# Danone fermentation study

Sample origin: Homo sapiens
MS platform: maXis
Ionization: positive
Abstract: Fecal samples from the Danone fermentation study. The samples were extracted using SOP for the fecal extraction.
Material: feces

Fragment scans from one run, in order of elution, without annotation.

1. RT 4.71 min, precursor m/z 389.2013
140.0065:8 149.0615:4 163.0066:17 182.0079:5 182.0338:10 191.0396:8 210.0679:30 219.0673:15 237.0667:12 238.0977:79 239.1009:4 265.0567:10 266.1262:100 267.1252:6 303.1091:4 306.9950:9 363.0583:6 389.2063:4

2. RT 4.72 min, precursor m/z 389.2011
93.0675:14 104.1043:15 123.0781:12 140.0094:17 144.0997:12 149.0595:12 154.0006:13 175.1451:17 210.0641:40 219.0624:29 221.1665:14 237.0642:15 238.0936:79 251.2030:15 260.8188:18 266.1303:100 268.1149:13 282.0824:13 306.9977:16 309.2539:12 321.1180:12 331.1174:12 347.0801:18 355.9090:14 371.2609:11 373.0665:11 387.2312:15 389.2029:24

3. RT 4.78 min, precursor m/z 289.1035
97.0644:6 97.1028:7 106.0383:7 109.1008:9 111.1210:7 113.1298:7 123.0824:11 133.0339:7 141.1060:6 145.0983:6 149.0607:6 163.0775:12 164.1178:7 165.0853:7 165.1112:7 175.0012:8 175.1486:8 191.0834:10 193.0858:8 198.0750:6 224.0892:7 237.0606:7 266.0843:8 266.9276:6 277.1087:9 285.0621:6 287.1985:7 289.1035:100

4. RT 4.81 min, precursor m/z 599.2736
133.0655:12 149.0581:18 165.0927:13 174.8582:12 209.1574:12 213.0394:13 246.1408:15 249.0583:13 261.1099:24 292.1203:12 311.0860:13 328.1785:14 337.0980:14 337.1227:13 351.2173:18 359.2200:20 363.2536:12 365.1324:46 365.1944:16 366.1434:16 390.0327:13 411.1817:29 567.3811:18 596.3433:14 597.2803:45 597.3297:20 597.3628:37 599.2719:100

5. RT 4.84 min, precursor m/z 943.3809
96.0868:17 123.0794:14 135.0809:11 155.0923:24 183.1198:11 217.1547:14 239.1715:12 323.1984:11 327.1857:12 339.1992:13 341.1709:12 365.7232:12 381.1954:13 488.2422:15 513.2820:12 524.6940:12 584.7136:13 619.8944:18 624.1014:13 630.3765:18 703.2946:15 731.9979:12 759.6085:12 778.9526:14 883.3699:26 939.4489:29 941.5087:12 943.3826:100

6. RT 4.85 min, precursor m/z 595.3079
189.1130:4 196.0762:3 209.0792:8 227.1251:4 233.0790:3 277.1793:4 279.1563:11 308.0922:4 337.0975:8 338.1089:9 350.2018:4 351.1440:3 359.1455:3 360.1443:3 360.6914:3 381.2097:3 407.2049:4 409.2188:4 423.1867:3 435.1960:11 492.2783:3 495.2655:3 520.8174:3 531.3487:3 593.3084:9 593.3419:10 593.4015:5 595.3074:100

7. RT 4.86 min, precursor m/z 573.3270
123.0813:13 125.0942:4 153.0916:4 171.1020:8 183.0671:4 189.1106:10 227.1246:8 233.0760:5 243.1153:11 261.1100:42 262.1155:8 275.2017:7 307.0950:5 333.2032:4 337.1036:100 338.1058:8 353.2197:5 365.1387:28 366.1400:5 369.2297:12 385.2139:9 387.2336:9 388.1937:5 413.2205:15 454.2554:6 552.4344:4 555.3227:17 556.3188:11

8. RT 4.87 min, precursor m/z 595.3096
117.0869:8 141.0885:10 175.1357:19 179.1090:11 227.1257:8 245.1472:8 261.1097:9 271.1582:8 275.1236:10 277.1372:10 279.1687:8 307.0934:24 326.7847:8 333.1782:11 337.1067:12 351.1747:11 353.1977:8 395.2346:10 409.2321:9 445.1839:9 536.3078:13 542.6961:9 562.3696:8 592.3731:16 592.4052:15 592.4946:8 593.3319:48 595.3088:100

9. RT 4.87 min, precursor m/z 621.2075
116.0799:4 121.1047:5 133.0981:5 163.9861:6 188.0201:5 228.1349:5 261.1068:5 271.0349:6 307.0933:100 308.0978:27 309.1007:4 331.9615:4 337.0495:5 337.1037:34 338.1098:21 339.2213:5 346.9944:7 350.2065:5 351.1864:7 398.7259:5 450.1768:4 546.2640:4 585.3115:6 618.3665:7 618.4656:5 619.3530:6 619.3892:9

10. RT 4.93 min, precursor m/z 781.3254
161.1006:7 166.0787:7 209.1361:6 261.1860:6 273.1849:5 279.1735:16 301.0945:5 302.1162:5 339.1794:5 339.1956:5 349.1973:5 365.1359:5 400.1165:5 429.1591:6 435.2705:5 464.2039:5 541.2372:5 589.8521:6 617.7354:5 661.2941:5 662.2949:9 721.3069:18 722.3104:9 763.5150:6 778.3870:10 779.3981:9 779.4294:11 781.3298:100

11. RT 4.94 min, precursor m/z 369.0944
117.0339:10 131.0697:6 135.0229:6 145.0303:6 149.0586:27 153.0301:8 161.0586:6 163.0735:9 175.0793:9 177.0551:30 178.0532:6 217.0486:100 218.0471:12 219.0678:7 245.0796:7 253.0869:9 257.0706:6 282.0736:6 285.1080:18 289.1396:7 305.1160:9 326.1971:8 351.1050:6 351.1719:6 351.2521:7 367.1325:16 367.2088:11 369.0914:53

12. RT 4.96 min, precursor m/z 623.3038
139.0738:3 171.1115:2 175.0837:2 207.1046:2 209.0805:5 227.1357:3 228.1252:2 233.0779:2 234.0814:2 301.0963:3 307.0928:5 307.1908:3 311.1464:3 337.1013:4 338.1062:2 339.2694:3 379.1106:2 435.1985:12 436.1913:3 437.2043:8 437.2401:2 438.2240:3 443.6648:3 620.3386:5 620.3932:3 621.2815:3 621.4199:50 623.3051:100

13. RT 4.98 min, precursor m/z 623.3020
151.0932:5 163.0811:5 211.0973:6 219.0895:6 233.0680:5 266.7939:6 286.0223:5 288.9623:6 305.1774:6 307.1900:6 313.0455:7 337.1179:7 337.2456:5 338.1079:6 372.6763:5 381.1284:6 389.2726:6 435.1703:6 436.1959:6 449.0189:5 554.3872:5 555.3874:5 620.4086:6 621.2729:10 621.3033:14 621.4135:62 621.5461:5 623.3023:100

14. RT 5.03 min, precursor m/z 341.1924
105.0335:23 149.0587:8 153.0897:5 163.0748:100 207.0995:6 228.9783:4 275.1647:5 283.0310:5 291.1456:4 312.0563:6 321.2172:5 321.2834:5 325.2570:5 339.1078:12 339.2527:6 341.1917:61

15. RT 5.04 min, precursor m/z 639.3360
137.0641:10 149.0610:10 153.0582:11 179.0048:10 183.1112:12 212.0768:10 227.1285:14 269.1322:11 285.0976:11 337.1021:15 381.1473:11 383.2108:11 390.1754:14 393.2231:10 395.2076:10 396.2356:14 397.2235:10 409.0769:11 437.2161:18 567.2330:11 607.3191:11 635.4719:10 636.3060:13 636.3936:17 636.4481:41 637.3386:51 637.3983:17 639.3309:100

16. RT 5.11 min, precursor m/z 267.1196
93.0704:10 96.0899:8 106.9964:9 109.1007:12 111.0786:6 123.1170:15 135.0751:6 135.1156:12 149.0600:12 161.1310:7 164.1512:9 172.0253:6 175.1476:7 179.0912:6 185.0990:8 186.1593:6 203.0204:8 208.0712:10 211.0001:7 211.0550:7 223.2037:6 243.0743:9 245.1051:12 249.0669:10 250.2209:6 263.0496:6 265.1294:7 267.1203:100

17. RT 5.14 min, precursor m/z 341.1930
93.0688:2 99.0836:3 105.0326:16 105.0760:2 121.0981:3 123.0402:3 139.0739:3 161.0954:3 163.0752:57 164.0826:3 167.1438:2 173.1021:3 173.1131:4 215.1353:4 237.8576:5 245.2285:3 259.0820:2 263.1999:2 265.2237:3 283.1173:3 309.1621:4 339.1192:5 339.1890:5 339.2425:2 341.1943:100

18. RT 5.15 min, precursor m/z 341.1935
95.0490:5 105.0087:2 105.0335:6 123.0770:2 147.1197:2 149.0965:2 163.0472:2 163.0749:42 164.0751:3 165.1265:2 186.1609:2 195.0156:2 209.0725:2 217.1986:2 257.0997:2 262.0579:2 269.1369:2 272.0578:2 277.2137:2 296.1582:2 309.0584:2 310.1668:2 322.1543:2 339.1096:6 341.1924:100

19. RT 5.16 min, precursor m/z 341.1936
97.1008:2 105.0347:4 126.0331:2 163.0749:34 167.1042:1 175.0944:2 188.9183:3 197.0670:2 197.1182:2 200.1028:2 201.0889:1 201.1672:2 229.0660:1 245.0683:2 269.1235:2 273.1000:2 280.2149:1 285.1406:6 309.7701:2 313.0586:1 318.6566:1 332.2314:2 339.1048:7 339.1797:3 339.2763:1 341.1925:100

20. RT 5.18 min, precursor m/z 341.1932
85.0613:4 105.0328:21 123.1115:3 135.0439:3 135.1155:5 145.0643:3 151.1485:3 163.0757:61 164.0830:3 167.1077:5 181.0760:3 187.1910:3 219.0142:3 235.0771:3 263.1928:4 285.1293:4 303.1399:3 305.2145:3 321.1327:4 321.2354:3 339.1132:14 339.1776:7 339.2466:3 341.1928:100

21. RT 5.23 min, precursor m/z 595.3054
95.0582:5 143.1064:7 147.1133:6 151.1081:6 153.1203:4 193.0916:4 207.0990:4 223.0986:5 261.1086:4 262.2100:4 273.0309:4 311.1260:11 355.1703:12 361.1604:4 381.1120:4 382.1327:6 407.2045:10 411.2249:5 435.2350:10 544.2590:4 550.7977:4 557.3217:4 592.2977:5 592.3679:5 593.2625:5 593.3232:11 593.3647:6 595.3075:100

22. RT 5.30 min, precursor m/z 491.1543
105.0330:7 149.0595:17 197.0122:6 215.0225:4 334.0959:100 335.0991:9 475.1057:7

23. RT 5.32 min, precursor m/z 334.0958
105.0331:9 149.0592:100 150.0623:13 334.0966:34

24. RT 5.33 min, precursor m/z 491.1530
105.0336:8 149.0591:19 197.0130:5 215.0228:6 334.0963:100 335.0995:9 475.1067:7

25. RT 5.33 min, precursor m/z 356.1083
105.0333:12 149.0595:100 197.0139:5 356.1115:24

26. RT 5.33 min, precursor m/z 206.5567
95.0506:7 97.0986:4 105.0331:100 159.0333:4 160.9910:8 165.1126:6 179.0050:5 195.0382:11 195.2120:4 197.0133:29 198.0100:4 198.9805:4 204.0538:10

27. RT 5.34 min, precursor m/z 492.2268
105.0334:8 149.0589:18 197.0126:6 215.0221:5 334.0962:100 335.0985:9 475.1056:8

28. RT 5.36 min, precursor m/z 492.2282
105.0331:10 149.0595:21 179.0005:5 197.0132:7 215.0227:7 334.0965:100 335.0976:10 475.1066:9

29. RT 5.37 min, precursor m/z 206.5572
105.0332:100 106.0398:4 148.0846:6 160.9912:11 165.1122:9 170.1182:4 179.0011:6 186.0415:10 190.7860:4 195.0099:8 195.0492:14 197.0109:19 197.1023:4 204.0533:25

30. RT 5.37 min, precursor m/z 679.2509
337.1045:62 338.1063:12 365.1345:100 366.1367:24 677.4415:12

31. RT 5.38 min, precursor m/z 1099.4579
169.1020:2 183.1138:1 187.1092:1 205.1009:1 245.1354:1 269.1518:1 273.1688:1 315.1642:1 417.2423:2 477.2683:2 537.2871:1 679.3158:1 680.3062:1 739.3311:2 799.3511:3 800.3624:2 859.3712:4 860.3674:3 919.3885:5 920.3943:2 979.4176:4 980.4252:3 1039.3573:2 1039.4434:11 1040.4515:4 1041.4382:3 1042.4512:2 1099.4598:100

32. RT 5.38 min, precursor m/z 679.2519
337.1044:47 338.1081:15 363.1207:5 365.1352:100 366.1382:23 677.3789:4 677.4479:9

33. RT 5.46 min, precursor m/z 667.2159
233.0815:6 337.1037:100 338.1072:19 339.2512:7 353.0951:6 355.2137:10 373.2257:16 391.2322:5

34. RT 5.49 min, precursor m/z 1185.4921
155.0701:2 193.0990:2 209.1369:2 219.1137:2 221.1231:1 234.1352:1 384.2430:2 444.2643:1 503.2707:2 766.3546:2 825.3636:2 873.4418:1 885.3884:2 886.3909:2 945.4211:4 946.4062:1 1005.4362:6 1006.4373:3 1065.4513:8 1066.4617:2 1125.4735:12 1126.4797:6 1127.4679:1 1127.4965:2 1181.5428:1 1181.5714:2 1183.7670:1 1185.4934:100

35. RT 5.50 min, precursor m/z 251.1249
98.1077:5 105.0307:5 110.9776:7 145.0997:5 165.0266:6 172.9482:9 175.0576:5 191.0419:11 205.1395:6 215.0218:5 226.9994:6 235.2041:4 243.0972:4 247.0428:11 247.0946:7 251.1232:100

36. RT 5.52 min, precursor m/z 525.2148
155.1016:2 157.0830:8 161.0987:3 163.1185:3 193.0870:2 200.9960:2 247.0994:2 254.1454:4 261.1104:10 291.1875:3 305.0974:6 313.0591:2 320.7209:2 350.2430:2 357.1313:2 369.7034:3 403.1822:4 409.1201:14 410.1268:4 475.1154:2 487.3280:2 487.3741:2 489.3484:4 493.7248:3 523.1657:3 523.2888:5 523.3602:3 525.2074:100

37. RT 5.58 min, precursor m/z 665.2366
337.1045:48 338.1067:12 351.1194:100 352.1231:23

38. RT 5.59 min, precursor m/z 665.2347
337.1043:65 338.1086:15 351.1199:100 352.1222:20

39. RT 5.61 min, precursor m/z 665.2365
337.1041:79 338.1074:17 351.1194:100 352.1235:23

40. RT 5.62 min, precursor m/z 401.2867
101.0564:1 105.0318:2 125.0962:2 139.1038:1 187.0259:1 197.0119:2 198.0171:1 206.1229:1 207.0344:1 230.0726:2 236.0712:1 247.0789:2 259.0773:1 261.0966:1 265.0990:1 287.1369:1 298.3242:1 302.0307:1 341.2510:1 353.1667:1 355.1839:2 373.0611:1 373.7644:2 382.2817:1 399.0751:3 399.2536:1 399.3065:2 401.2867:100

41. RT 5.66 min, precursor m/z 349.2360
89.0567:68 91.0540:79 105.0322:95 107.0847:55 119.0473:61 161.1373:68 163.0714:47 176.0242:61 177.1286:63 215.0239:74 218.0098:66 235.1933:58 236.0885:66 249.0725:79 266.0784:55 277.2105:45 283.0266:63 289.0958:79 291.1612:50 294.2125:53 307.1428:71 310.1627:55 313.2188:87 315.2401:100 328.9316:74 332.2227:45 342.0471:55 347.1861:90

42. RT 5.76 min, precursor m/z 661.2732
86.0619:5 141.1662:5 185.0962:5 235.0316:5 285.1474:4 289.1227:7 291.0996:20 333.1975:6 337.1044:100 337.2385:11 338.1065:17 339.1086:6 343.2226:6 344.2290:5 345.1787:33 346.1847:12 347.1141:5 347.1575:97 348.1591:5 348.1749:5 349.1577:5 349.2416:8 351.1213:6 365.1350:8 658.3734:4 659.3719:12

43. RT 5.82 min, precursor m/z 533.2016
105.0337:13 163.0746:16 197.0116:5 362.1281:100 363.1306:12 503.1381:23 504.1426:6

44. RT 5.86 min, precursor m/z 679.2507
337.1051:100 338.1082:19 365.1357:60 366.1375:15

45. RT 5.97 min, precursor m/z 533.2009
105.0330:13 163.0751:20 301.1102:4 362.1279:100 363.1310:11 399.1121:9 503.1386:12 504.1429:5 521.1505:4

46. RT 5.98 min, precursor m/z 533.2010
105.0333:12 149.0600:4 163.0753:21 197.0124:4 362.1275:100 363.1306:11 399.1122:9 503.1385:15 504.1399:5 521.1477:5

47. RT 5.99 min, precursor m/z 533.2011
105.0332:10 163.0748:18 362.1279:100 363.1301:12 399.1111:6 503.1375:10

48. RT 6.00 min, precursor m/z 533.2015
105.0329:9 163.0750:16 301.1095:5 362.1276:100 363.1313:12 399.1107:8 503.1369:14 521.1473:4

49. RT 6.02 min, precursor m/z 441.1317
101.0704:11 105.0323:14 163.0747:100 164.0787:11 343.1523:9

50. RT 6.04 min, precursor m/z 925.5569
133.0847:5 247.9333:5 677.9790:10 771.9826:4 789.9873:10 922.0079:100 922.5433:5 923.0153:22 923.0612:19 923.5758:16 924.0350:6 925.5560:67

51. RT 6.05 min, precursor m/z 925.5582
89.0601:7 133.0856:8 177.1113:4 247.2034:5 247.9284:4 291.2333:4 565.9612:4 677.9708:7 771.4517:3 789.9899:7 921.6063:3 922.0105:82 922.5571:4 923.0782:25 923.5809:20 924.0135:6 925.5552:100
